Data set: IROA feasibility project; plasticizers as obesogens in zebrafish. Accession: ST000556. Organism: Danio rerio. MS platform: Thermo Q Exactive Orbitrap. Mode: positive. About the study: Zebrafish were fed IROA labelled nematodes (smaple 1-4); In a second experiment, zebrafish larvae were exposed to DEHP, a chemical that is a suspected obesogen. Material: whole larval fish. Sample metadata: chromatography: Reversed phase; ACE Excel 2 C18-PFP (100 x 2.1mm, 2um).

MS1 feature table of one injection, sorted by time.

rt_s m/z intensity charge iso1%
1034 161.135 1.6e5 - -
1034 135.035 2.1e5 - -
1034 161.025 1.4e5 - -
1034 149.128 9.9e4 - -
1034 149.031 9.7e4 - -
1034 120.089 3.9e4 - -
1034 123.113 7.4e4 - -
1035 137.080 3.8e4 - -
1035 134.915 4.4e4 - -
1035 161.139 1.2e5 - -
1035 124.064 7.8e4 - -
1035 85.060 4.4e4 - -
1035 135.120 2.5e5 - -
1036 85.020 4.6e4 - -
1036 99.055 1.1e5 - -
1037 86.037 7.5e4 - -
1038 123.041 5.7e4 - -
1038 120.048 5.6e4 - -
1039 135.123 1.1e5 - -
1039 149.133 3.9e4 - -
1039 94.078 3.9e4 - -
1039 161.139 3.7e4 - -
1040 86.024 2.0e5 - -
1040 85.019 6.1e4 - -
1040 85.035 4.8e4 - -
1041 86.024 2.6e5 - -
1042 85.035 5.0e4 - -
1043 86.037 7.6e4 - -
1046 135.038 9.5e4 - -
1046 85.019 6.6e4 - -
1046 94.028 3.9e4 - -
1046 135.070 1.0e5 - -
1046 70.029 1.0e5 - -
1046 81.041 6.9e4 - -
1047 85.035 5.1e4 - -
1047 85.020 5.4e4 - -
